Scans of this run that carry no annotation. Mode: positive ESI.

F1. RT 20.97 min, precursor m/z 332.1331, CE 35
151.9724 31
152.9726 38
169.9607 31
171.0625 48
315.1164 999

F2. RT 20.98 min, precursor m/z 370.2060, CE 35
132.0334 999
208.0410 51
221.0056 23
241.2986 21
248.9796 43
255.1953 29
309.1779 20
327.9659 26
335.2372 36
352.1129 36

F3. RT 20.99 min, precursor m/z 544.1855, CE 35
189.0479 35
206.9588 40
352.0786 33
358.9562 111
376.1354 68
376.9869 296
394.3818 85
395.0284 370
412.9189 999
499.9552 53
525.9447 30

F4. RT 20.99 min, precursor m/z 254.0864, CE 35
163.1768 29
179.1603 20
194.0737 35
197.0278 21
206.2319 32
208.1304 126
210.0298 112
219.0071 816
226.0608 27
235.9265 357
236.8702 999

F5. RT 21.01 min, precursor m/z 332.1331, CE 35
152.0396 35
152.9946 41
170.1129 44
171.0863 45
314.3897 116
315.1215 999

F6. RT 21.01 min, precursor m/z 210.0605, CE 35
174.9578 62
192.8743 999

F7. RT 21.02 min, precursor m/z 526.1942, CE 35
182.1348 999
182.9593 330
213.9085 227
307.2012 160
310.0328 128
350.1303 170
351.2368 227
358.4021 140
397.0404 175
414.1985 164
428.0217 706
451.7923 348
466.8177 157
478.2117 143
479.6857 241
480.3322 146
481.4454 141
508.0591 685

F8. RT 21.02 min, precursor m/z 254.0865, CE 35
163.0504 50
193.9341 24
197.0538 34
208.1959 56
210.1803 113
218.9661 676
226.1982 41
235.2193 62
235.9607 169
236.7690 999

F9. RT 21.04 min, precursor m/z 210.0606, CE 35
174.8502 52
192.8329 999

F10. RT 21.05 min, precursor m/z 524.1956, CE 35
164.9710 192
182.0251 999
343.9078 49
350.1194 26
505.5936 22

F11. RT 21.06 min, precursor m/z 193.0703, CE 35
118.9914 28
128.9627 59
139.1005 23
146.8239 999
147.8944 25
156.9161 509
174.9022 495
176.1095 20

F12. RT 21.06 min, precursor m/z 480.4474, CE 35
146.9077 71
165.1690 90
182.0818 999
183.0854 111
304.2070 50
318.2949 192
319.1493 68
349.2258 53
351.1179 162
363.0151 36
374.9688 51
380.6562 33
382.1408 41
412.8349 59
426.1322 33
449.2201 67
461.9086 210
463.1761 70

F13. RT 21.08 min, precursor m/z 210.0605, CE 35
174.9444 58
192.8223 999

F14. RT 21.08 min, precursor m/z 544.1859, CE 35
189.1035 29
352.1136 36
358.3484 26
359.0364 158
376.3607 102
377.0502 201
394.3755 78
395.1332 267
413.0102 999

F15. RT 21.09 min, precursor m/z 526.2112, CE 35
165.0309 150
166.9416 68
182.1487 999
183.0750 55
230.0487 95
276.8386 51
289.9655 76
300.2556 108
329.7815 77
345.6932 139
363.9049 226
423.9335 41
428.0092 63
480.2399 145
481.0269 72
482.1221 59
506.2661 152
507.8107 115

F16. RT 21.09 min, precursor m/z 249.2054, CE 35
100.9646 64
114.9618 242
116.9464 135
133.1205 29
173.0564 999
174.8651 66
193.1457 42
203.0020 55
230.9908 211

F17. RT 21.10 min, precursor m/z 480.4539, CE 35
136.1349 105
165.0738 198
182.0677 999
183.0109 73
184.1822 102
231.2025 64
302.9777 101
304.1090 68
318.0809 122
319.0911 145
323.1786 80
334.7313 60
351.1030 231
377.2287 75
399.1320 65
420.8104 170
423.0231 60
462.0654 213

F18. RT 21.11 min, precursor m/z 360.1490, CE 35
130.1489 28
148.1580 36
162.9567 36
185.1344 29
196.1059 34
198.0579 67
212.9321 175
223.0212 27
259.0740 37
270.0653 74
288.8008 76
307.0825 61
314.2064 65
324.7297 999
340.7701 65
342.2806 390
343.1125 370
344.9633 46

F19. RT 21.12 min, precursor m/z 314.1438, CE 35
108.0268 83
116.9860 90
132.1083 98
134.9622 999
135.9620 27
151.9912 43
267.2449 25
278.2848 56
278.9355 307
286.3300 78

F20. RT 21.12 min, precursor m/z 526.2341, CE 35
181.9378 999
198.1837 108
213.9650 123
224.8115 162
286.1112 147
292.0184 221
302.0227 124
349.7624 151
363.8823 830
371.3500 130
374.1971 118
391.9711 160
412.4615 241
466.0219 135
481.0175 108
485.1500 126
506.6957 146
507.8271 186

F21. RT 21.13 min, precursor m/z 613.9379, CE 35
273.8695 181
324.8481 211
330.3197 131
358.1682 467
382.1822 151
390.1761 160
437.2087 169
451.1407 211
595.3670 120
596.1191 999
597.5250 132

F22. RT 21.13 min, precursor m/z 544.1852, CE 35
188.8810 27
206.8671 35
359.0199 101
375.7684 30
376.3816 37
376.9868 216
394.9191 290
413.0206 999

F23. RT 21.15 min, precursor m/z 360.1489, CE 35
130.0552 66
132.0289 72
145.1137 54
148.1321 96
185.0987 116
196.1603 106
213.0677 585
245.2871 142
259.2859 52
288.8721 190
301.2136 78
313.9393 70
324.0771 198
324.9242 999
330.0658 83
341.0319 61
342.2634 971
343.0193 275

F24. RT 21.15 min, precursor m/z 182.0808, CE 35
135.9937 233
164.9412 999

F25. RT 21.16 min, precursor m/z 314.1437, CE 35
116.9834 73
132.0471 131
134.9430 999
151.9383 39
261.1748 26
278.2846 86
278.9222 253

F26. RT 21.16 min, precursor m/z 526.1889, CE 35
165.1016 168
165.8765 139
182.0958 999
183.0269 423
184.2021 167
303.8820 107
320.0164 267
321.2762 269
349.8326 233
367.3141 103
380.0046 207
392.1509 137
393.8543 146
397.1602 128
427.8350 494
496.2066 106
508.3265 311
509.3417 269

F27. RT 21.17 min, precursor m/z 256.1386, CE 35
96.9254 58
99.0169 53
111.0429 31
113.9939 156
123.9524 170
127.0171 27
135.1050 21
155.0168 484
155.9229 23
210.1531 40
212.0302 116
215.0388 23
219.1309 22
221.0522 46
228.2155 55
238.2564 251
238.9769 999

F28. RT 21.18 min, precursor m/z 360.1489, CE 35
127.0419 55
147.9461 77
180.0309 48
182.0645 117
184.9542 104
196.0765 92
198.2300 92
213.1279 483
245.1926 237
259.0895 71
270.1487 128
288.9846 97
313.8777 46
316.2149 63
324.1579 386
324.9164 999
342.1862 836
342.9749 800

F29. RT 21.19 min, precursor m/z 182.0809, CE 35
135.9983 239
164.9296 999

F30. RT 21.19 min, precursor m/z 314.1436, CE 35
108.0677 47
116.9097 105
132.0676 265
134.9337 999
136.0970 36
152.1205 68
248.1431 26
250.8413 21
261.0593 40
267.1193 27
269.1977 22
272.1786 29
278.1790 102
279.0168 375
285.1770 25
286.3537 135

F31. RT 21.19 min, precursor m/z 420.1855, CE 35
136.0443 62
164.9514 120
181.9857 999
402.0351 21

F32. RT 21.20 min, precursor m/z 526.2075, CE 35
182.0269 999
183.0109 176
184.1133 105
274.1059 195
304.0637 48
364.2831 92
365.2719 146
395.9465 64
427.0637 73
427.7413 65
436.3168 149
451.4725 64
460.4235 175
478.2419 90
479.9437 124
497.2843 124
506.5634 92
508.0190 223

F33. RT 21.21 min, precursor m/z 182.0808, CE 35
136.0126 240
164.9093 999

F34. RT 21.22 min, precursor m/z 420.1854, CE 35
136.0676 79
146.8278 21
164.9402 140
181.9814 999
402.1133 41

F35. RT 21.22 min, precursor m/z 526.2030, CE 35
147.0492 46
166.1810 41
171.0278 46
182.0398 999
183.1626 103
183.9232 134
279.1845 116
300.2189 210
328.1747 90
334.0305 245
343.4183 36
350.3618 51
367.8056 101
379.0691 61
428.2478 356
495.9913 111
508.0240 51

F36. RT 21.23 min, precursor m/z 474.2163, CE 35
179.1279 334
181.1607 239
227.2517 152
289.2130 309
293.7623 682
294.8969 209
308.0777 189
311.8428 999
340.2495 146
342.9760 289
345.2078 231
351.0292 214
394.8957 184
398.1808 168
412.2639 237
413.1817 329
427.8895 740
456.1663 620

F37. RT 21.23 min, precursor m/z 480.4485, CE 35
165.0248 179
182.0543 999
183.0879 185
184.0698 84
221.8029 62
231.2507 92
276.9158 72
307.0150 88
311.2747 130
347.8023 77
351.3978 69
386.8125 144
388.0078 107
422.0989 79
426.1368 110
435.9457 170
462.0821 269
462.9911 282

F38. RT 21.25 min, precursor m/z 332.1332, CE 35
107.9464 26
152.0009 65
170.0917 69
314.1444 999

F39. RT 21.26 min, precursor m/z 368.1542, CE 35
132.0674 999
188.1128 30
206.0800 253
237.2021 21
286.7121 37
308.2218 63
324.0712 34
327.2684 52
340.3966 22
350.0838 88
351.1866 40

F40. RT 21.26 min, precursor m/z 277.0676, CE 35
147.8586 77
188.0852 20
220.9153 22
230.9064 57
235.1789 999
249.0540 33
259.0552 206

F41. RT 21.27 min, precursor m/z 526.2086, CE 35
164.9611 481
182.0504 999
183.1041 99
259.1352 136
287.3047 131
299.0642 144
300.3500 351
307.1293 92
328.2191 87
352.0833 85
363.2277 137
379.1300 315
395.1059 309
395.9658 149
461.0338 164
462.9090 215
482.1389 145
508.2083 498

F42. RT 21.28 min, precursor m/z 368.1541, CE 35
132.1104 999
159.9808 21
206.2206 47
238.7896 49
291.8404 22
292.7398 34
323.8545 22
327.3378 33
350.2542 25
359.0097 27

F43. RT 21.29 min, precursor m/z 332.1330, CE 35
107.8963 21
152.0068 70
170.0046 84
314.1180 999

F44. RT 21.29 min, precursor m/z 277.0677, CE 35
156.9500 27
177.1109 36
203.1216 23
235.1650 999
259.3011 89

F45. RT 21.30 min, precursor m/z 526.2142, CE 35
165.1526 154
182.1163 999
183.0345 201
321.8336 87
328.0553 103
335.9977 155
346.3412 89
350.2872 104
384.2817 325
395.0998 379
397.0013 283
408.2670 228
427.9759 481
430.1049 88
465.6863 89
466.7161 167
496.1690 170
508.2115 307

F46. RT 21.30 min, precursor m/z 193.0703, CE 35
95.0343 21
128.9030 57
136.9432 27
139.0049 23
146.8929 999
156.8750 512
165.0573 32
174.9379 328

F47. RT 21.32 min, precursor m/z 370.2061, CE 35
132.0502 999
241.1326 21

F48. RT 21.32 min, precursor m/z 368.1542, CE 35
132.0263 999
206.0922 194
220.9980 28
237.1450 59
307.8639 35
309.1607 42
322.2665 44
323.9912 44
350.1567 79

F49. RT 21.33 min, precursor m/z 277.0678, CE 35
148.0427 32
189.1140 31
231.0746 25
235.2326 999
259.0957 93

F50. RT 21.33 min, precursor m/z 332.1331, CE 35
107.9776 25
152.1023 60
170.0762 74
314.0892 999

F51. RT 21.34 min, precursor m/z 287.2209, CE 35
106.0709 135
106.9987 224
111.0511 202
124.0829 500
125.0222 754
155.0877 206
161.1161 236
174.7997 416
203.0858 184
220.2345 130
222.9198 199
224.9873 459
227.0737 91
242.2673 212
246.0963 119
268.9827 999
270.1862 349
280.7030 214

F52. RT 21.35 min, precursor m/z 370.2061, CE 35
132.0381 999
241.2109 22

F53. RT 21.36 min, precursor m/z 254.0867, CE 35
163.0471 50
176.0090 28
205.9913 53
208.1546 89
210.0833 100
218.7988 999
235.0430 21
236.1963 458
236.8788 841

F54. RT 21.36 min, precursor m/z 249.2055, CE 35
114.8822 339
116.9774 129
173.0226 999
174.8162 71
188.9279 28
190.9683 23
193.1498 21
230.9930 200

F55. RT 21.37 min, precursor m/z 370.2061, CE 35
132.0946 999
133.0831 583
144.0400 23
146.8134 47
182.0950 164
204.0347 43
204.9307 33
209.0878 129
230.2546 25
239.1009 26
250.3150 73
259.0366 66
309.2009 23
312.1873 78
327.1586 71
335.1072 28
353.3190 242
355.0204 321

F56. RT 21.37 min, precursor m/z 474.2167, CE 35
157.9003 224
162.8479 143
165.1862 404
174.9013 232
181.1590 342
181.8309 310
293.2836 286
294.1717 386
306.8126 144
311.3762 405
312.0232 518
343.0336 758
359.0005 457
397.4761 353
398.1244 734
413.1257 999
446.0395 164
456.1304 859

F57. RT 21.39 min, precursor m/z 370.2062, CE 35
132.0980 999
352.2319 38

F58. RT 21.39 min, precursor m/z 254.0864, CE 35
163.1156 25
205.9727 37
208.1963 74
210.0112 86
219.0181 999

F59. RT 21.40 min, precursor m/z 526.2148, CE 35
182.0498 999
182.8777 214
184.2377 250
278.1774 274
346.3073 199
351.1652 155
353.0043 417
362.0458 120
363.9779 121
365.0580 129
380.1370 308
394.1828 599
428.1658 276
437.8773 212
463.5462 158
466.8698 121
491.1866 459
508.3959 214

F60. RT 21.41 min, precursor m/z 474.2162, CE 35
162.9205 128
181.1440 178
182.0561 109
289.2490 116
294.0281 420
296.1580 101
302.1342 134
307.9240 105
311.8533 999
325.1392 231
342.8109 161
345.0240 132
398.1463 760
413.1410 297
427.9106 152
429.9957 125
437.2171 275
456.0854 361

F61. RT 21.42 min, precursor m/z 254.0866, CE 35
194.1606 26
205.9918 28
208.1950 55
210.0259 54
218.9059 718
235.8360 183
236.8044 999

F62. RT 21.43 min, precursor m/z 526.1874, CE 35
181.8740 999
183.1674 107
351.3118 557
361.2528 455
364.3268 169
377.3404 119
397.2946 369
402.8940 131
406.0811 330
465.6686 178
467.2274 211
480.0283 383
484.7484 72
508.1149 530

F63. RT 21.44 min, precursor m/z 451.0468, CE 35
181.9090 78
245.0403 126
261.2171 53
289.1022 126
304.0523 100
318.1266 114
320.0917 107
332.2153 104
333.3502 101
347.8244 55
353.1628 98
365.1545 72
391.1528 818
405.2041 43
407.0023 99
421.2639 69
432.9743 999
435.3759 78

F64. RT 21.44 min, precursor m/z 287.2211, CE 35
110.9148 142
124.0356 467
124.9945 577
161.0512 102
174.9439 380
177.1881 105
182.9488 107
211.0237 94
225.0007 885
241.0568 388
243.0599 144
244.2383 107
259.0603 151
269.2653 999
270.2665 133
271.1096 146
274.0103 88
278.0884 104

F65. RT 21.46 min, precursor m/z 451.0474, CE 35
260.8524 127
275.0301 191
277.2976 98
282.9852 111
287.0233 80
304.0060 130
317.2691 145
331.3600 115
347.1802 191
352.9749 102
358.6600 100
361.0666 102
384.3433 156
391.1123 881
407.0937 322
421.1224 184
433.1454 999
435.3900 87

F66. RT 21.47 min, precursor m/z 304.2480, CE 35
129.9529 34
132.0643 46
167.8251 21
198.9485 39
214.1100 75
223.0328 29
227.2227 31
258.1330 70
262.7820 77
280.7869 27
282.8964 22
286.1029 999
286.8812 474

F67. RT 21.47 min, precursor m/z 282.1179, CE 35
94.9367 103
150.0382 260
162.9582 85
173.9197 243
199.9324 999
201.0754 87
219.9446 96
225.1608 85
235.8901 410
236.9124 100
244.2797 96
247.2475 143
263.2423 160
264.1183 431
265.9147 529
267.1044 99
272.7880 105
279.9061 96

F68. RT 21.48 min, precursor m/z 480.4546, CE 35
146.9099 115
182.1141 811
183.9061 168
269.2523 99
285.2051 97
304.0953 125
318.0289 250
349.1592 89
353.2336 99
359.0746 155
404.1852 114
405.2310 119
419.9140 232
434.2263 240
435.9390 129
440.7121 114
462.3465 999
463.2888 246

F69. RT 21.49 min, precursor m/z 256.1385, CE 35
114.0475 27
123.9242 87
130.1633 55
155.0930 113
212.2080 42
228.1846 22
238.2833 187
238.9112 999

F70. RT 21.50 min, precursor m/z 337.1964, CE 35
110.0273 23
132.0574 34
133.0355 66
169.9569 21
175.1643 67
188.0359 183
206.0061 999
239.1739 39
241.1909 71
261.0344 22
278.2422 24
291.0851 230
295.9825 28
301.1632 85
318.8890 222
319.8927 60
328.2845 37

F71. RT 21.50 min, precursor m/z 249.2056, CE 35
114.8544 365
117.0137 127
173.0575 999
174.9031 79
189.0610 22
190.9591 21
193.1585 23
203.0486 61
230.9834 161
232.0559 39
239.8063 21

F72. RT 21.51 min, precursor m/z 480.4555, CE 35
182.1503 999
183.0465 576
230.1357 192
317.9504 716
334.3099 323
349.0360 307
350.1602 256
350.7863 212
379.2117 215
404.2305 366
405.2214 259
423.6655 204
426.0684 197
434.1516 320
436.1178 270
438.8454 436
462.1923 575
462.9637 776

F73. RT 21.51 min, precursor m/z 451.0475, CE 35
173.0183 90
182.2362 136
199.0988 71
245.1792 68
276.9673 66
287.1408 141
288.1978 97
320.1584 233
322.0378 77
353.0186 61
359.2433 75
365.2472 136
387.1351 108
391.1743 554
407.3152 86
416.0182 89
432.3057 256
433.0648 999

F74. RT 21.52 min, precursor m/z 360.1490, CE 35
127.1357 80
132.0451 63
145.1831 113
163.0003 190
180.0229 146
196.1400 57
198.1959 64
213.0873 303
245.1078 42
276.3443 74
277.1198 56
301.1755 60
306.8256 89
313.7876 138
324.2928 215
324.9850 999
330.1848 67
336.9249 43

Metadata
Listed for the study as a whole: Petroselinum crispum, blank sample
Acquired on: LTQ-FT (Thermo Fisher Scientific)
Sample: organism: Petroselinum crispum; cultivar: Paramount; treatment: greenhouse grown
Project: LC-MS analysis of parsley
